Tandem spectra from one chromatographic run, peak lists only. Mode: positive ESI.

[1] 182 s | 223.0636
(51.9510,195)
(53.8915,214)
(91.0578,194)
(148.1926,192)
(175.0117,195)
(186.9578,197)
(209.0134,1000)

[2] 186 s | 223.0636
(56.0326,154)
(57.9337,145)
(119.8917,200)
(149.8549,172)
(175.8426,157)
(209.0133,1000)

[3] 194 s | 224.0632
(50.3168,124)
(67.1043,118)
(72.6560,117)
(79.5638,122)
(110.4723,118)
(114.0683,113)
(121.1885,140)
(129.7953,126)
(133.3881,152)
(162.8497,113)
(173.5230,1000)
(206.6867,131)

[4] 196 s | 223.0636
(71.0830,168)
(73.0876,176)
(99.0848,186)
(137.9721,166)
(192.1138,197)
(209.0133,1000)

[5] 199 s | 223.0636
(50.5909,187)
(58.7441,176)
(69.1799,188)
(84.4898,166)
(89.6657,190)
(91.0580,183)
(101.0203,226)
(102.3187,156)
(110.3751,162)
(114.0736,164)
(138.7316,204)
(145.3510,178)
(173.5214,1000)
(173.5291,164)

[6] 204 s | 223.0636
(63.9346,198)
(99.9615,176)
(108.0808,173)
(140.0416,196)
(142.8948,236)
(159.9374,190)
(164.8055,202)
(209.0132,1000)

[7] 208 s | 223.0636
(99.5815,41)
(173.5209,1000)
(209.0130,125)

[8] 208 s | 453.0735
(127.8645,107)
(140.0223,117)
(155.8949,116)
(170.0453,118)
(293.0331,1000)
(311.0021,659)

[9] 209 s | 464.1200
(60.0424,222)
(96.9147,239)
(107.8447,232)
(293.0349,372)
(313.1559,247)
(321.0309,289)
(321.0890,443)
(339.1003,1000)
(341.2331,250)
(401.1278,513)

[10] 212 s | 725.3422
(115.0869,683)
(221.1035,329)
(249.0986,1000)
(250.1022,45)
(363.1779,513)

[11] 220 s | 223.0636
(66.9489,239)
(96.9936,221)
(177.0124,216)
(178.9827,235)
(196.7670,222)
(209.0136,1000)

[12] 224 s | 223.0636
(63.0563,963)
(66.9055,946)
(79.9586,922)
(91.0581,1000)
(106.0852,926)

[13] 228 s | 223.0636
(91.0579,304)
(109.0589,259)
(198.0508,274)
(209.0129,1000)
(211.7511,268)

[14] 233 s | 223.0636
(58.5724,270)
(63.6842,231)
(69.4087,249)
(74.3853,207)
(78.5593,205)
(91.0581,252)
(100.5135,229)
(153.4091,209)
(173.5229,938)
(209.0134,1000)

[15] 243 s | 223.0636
(61.3790,199)
(69.4767,215)
(82.8929,178)
(97.4865,222)
(104.7181,182)
(107.8049,184)
(145.0108,184)
(173.5234,1000)
(202.6633,199)
(209.0133,411)

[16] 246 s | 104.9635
(81.0010,140)
(90.9484,92)
(91.0577,1000)
(93.0374,86)
(95.0162,161)
(95.0500,109)
(96.9960,169)

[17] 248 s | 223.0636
(51.2021,262)
(51.8183,377)
(54.3156,337)
(58.3544,296)
(69.2354,324)
(110.8526,332)
(134.1810,375)
(135.4890,324)
(147.1614,275)
(173.5181,356)
(173.5255,1000)
(177.6156,288)
(192.2910,270)
(209.0127,618)

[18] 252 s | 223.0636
(55.9487,759)
(138.0302,683)
(155.9012,664)
(209.0133,1000)

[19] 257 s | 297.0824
(58.0126,103)
(67.0671,104)
(192.8680,113)
(234.8889,106)
(267.0014,487)
(283.0307,1000)

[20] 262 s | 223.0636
(66.4843,184)
(73.5474,223)
(75.4314,196)
(78.3411,227)
(80.9220,198)
(80.9842,194)
(82.6393,218)
(173.5205,1000)

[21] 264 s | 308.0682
(175.0229,1000)
(176.0266,116)

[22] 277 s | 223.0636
(54.0588,991)
(119.9950,820)
(163.1050,741)
(174.8739,1000)
(180.9861,850)

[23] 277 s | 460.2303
(110.0722,367)
(115.0875,99)
(130.0447,52)
(164.0717,146)
(172.0766,67)
(192.0662,99)
(204.0787,256)
(209.0918,556)
(232.0728,133)
(273.1365,229)
(305.9928,58)
(318.1564,1000)
(319.1623,83)
(346.1538,293)

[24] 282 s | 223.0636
(56.4169,211)
(91.7979,171)
(118.7102,188)
(129.9882,166)
(137.3524,199)
(170.2760,201)
(173.2842,214)
(173.5216,1000)
(205.7194,199)

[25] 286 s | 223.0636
(51.1730,128)
(53.2040,134)
(53.2286,142)
(57.8895,136)
(71.6526,149)
(83.7379,130)
(84.5506,143)
(86.4498,146)
(86.5755,123)
(99.1292,139)
(101.4416,140)
(119.8546,123)
(167.6745,130)
(173.5214,1000)
(206.3699,131)

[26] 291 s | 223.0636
(50.7444,124)
(51.1923,128)
(55.4317,135)
(68.7611,128)
(70.6604,120)
(78.1653,125)
(78.8051,120)
(85.3886,141)
(98.3249,121)
(132.1138,131)
(148.6982,154)
(173.5236,1000)
(209.0126,140)

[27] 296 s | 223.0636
(53.9991,750)
(67.0491,582)
(80.0124,782)
(80.0166,711)
(110.1191,588)
(137.0813,602)
(209.0135,1000)

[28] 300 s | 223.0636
(101.9873,405)
(102.0934,444)
(129.1372,428)
(135.9814,498)
(202.8172,501)
(209.0129,1000)

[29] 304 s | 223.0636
(55.9808,444)
(91.0323,492)
(131.9876,578)
(150.1656,519)
(172.1606,459)
(206.8439,532)
(209.0130,1000)

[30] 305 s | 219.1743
(64.4136,51)
(66.4379,67)
(72.7794,50)
(84.9763,64)
(101.8469,54)
(152.6471,58)
(173.5212,1000)
(173.5302,127)
(178.3476,65)
(203.1443,112)
(219.1760,136)

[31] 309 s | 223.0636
(51.7582,93)
(52.1833,82)
(55.8078,96)
(58.3383,82)
(69.8173,83)
(81.1986,78)
(101.4834,96)
(110.3956,86)
(113.7650,90)
(128.9625,86)
(173.5230,1000)
(178.7532,83)
(190.7676,85)
(209.0133,118)

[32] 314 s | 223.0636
(50.1566,112)
(56.9794,116)
(58.3322,127)
(72.2877,114)
(72.4287,125)
(84.6752,145)
(90.5314,127)
(103.1937,138)
(135.4856,133)
(139.7264,133)
(143.6668,124)
(147.1171,100)
(156.0450,122)
(173.5264,1000)

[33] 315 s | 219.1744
(53.3602,65)
(81.4869,55)
(117.1676,56)
(166.8326,66)
(173.5210,1000)
(173.5302,133)
(188.5498,63)
(203.1444,112)

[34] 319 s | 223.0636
(116.0712,889)
(201.8335,968)
(206.9716,1000)
(221.1316,844)

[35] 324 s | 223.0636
(55.0022,483)
(64.0085,493)
(126.8652,565)
(149.0241,708)
(166.8128,576)
(179.1283,533)
(209.0130,1000)

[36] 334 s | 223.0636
(52.9897,811)
(58.9276,817)
(83.9382,792)
(91.0232,1000)
(115.8975,918)
(152.0776,886)
(187.0219,885)

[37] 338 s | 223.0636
(51.2532,105)
(54.0394,107)
(61.8123,107)
(87.6033,108)
(95.1649,110)
(101.7832,120)
(110.5153,107)
(117.8692,124)
(173.5244,1000)
(177.5978,101)
(183.6180,114)

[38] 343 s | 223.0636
(65.9554,809)
(89.9000,785)
(144.1413,764)
(174.0308,698)
(209.0133,1000)
(216.0325,719)

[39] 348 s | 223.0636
(63.6646,216)
(65.4027,220)
(66.5737,240)
(68.2805,241)
(87.1966,258)
(95.6501,205)
(108.1747,236)
(127.5926,240)
(131.5315,242)
(139.3692,252)
(159.3639,210)
(173.5182,1000)
(173.5268,736)
(218.0509,223)

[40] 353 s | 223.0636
(50.3650,127)
(60.2602,119)
(63.8242,108)
(92.5592,127)
(94.6423,110)
(149.1530,110)
(173.5203,1000)
(209.0130,216)

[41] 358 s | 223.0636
(50.0769,587)
(84.9604,1000)
(109.0654,587)
(137.1054,564)
(138.1644,683)
(198.0237,551)
(209.0142,716)

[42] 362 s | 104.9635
(79.0217,47)
(81.0011,213)
(91.0582,1000)
(93.0375,151)
(95.0168,266)
(95.0499,79)
(96.9961,211)
(103.0549,48)

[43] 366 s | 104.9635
(81.0009,137)
(91.0582,1000)
(93.0373,46)
(95.0167,211)
(95.0497,53)
(96.9961,188)

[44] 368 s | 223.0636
(55.3852,189)
(55.4336,167)
(58.6344,174)
(61.1319,179)
(69.5420,176)
(71.3756,206)
(72.3756,190)
(84.9603,320)
(128.3944,221)
(136.5229,199)
(137.6291,169)
(173.5181,624)
(173.5270,1000)

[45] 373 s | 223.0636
(84.9602,1000)
(88.9643,552)
(166.8581,581)
(213.9343,667)

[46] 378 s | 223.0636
(50.9393,97)
(51.6068,110)
(67.7027,87)
(69.4776,88)
(70.2863,88)
(88.4233,99)
(92.7155,123)
(96.5975,90)
(98.3614,98)
(136.3665,101)
(156.3336,95)
(173.5212,1000)
(210.3067,96)
(220.9238,104)

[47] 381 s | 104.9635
(81.0010,138)
(91.0582,1000)
(93.0375,58)
(95.0168,277)
(95.0500,65)
(96.9956,260)

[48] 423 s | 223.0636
(50.0354,828)
(51.0095,1000)
(58.0677,846)
(62.9593,758)

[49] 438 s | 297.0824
(121.0352,179)
(123.9804,179)
(210.8755,169)
(228.1780,198)
(257.8504,197)
(267.0008,207)
(283.0329,1000)

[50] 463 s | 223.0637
(53.9434,897)
(59.9507,910)
(75.0607,1000)
(214.0960,989)

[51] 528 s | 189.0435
(79.0613,62)
(84.9600,1000)
(87.0292,54)
(158.9379,58)

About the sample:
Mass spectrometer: Thermo Fusion
Sample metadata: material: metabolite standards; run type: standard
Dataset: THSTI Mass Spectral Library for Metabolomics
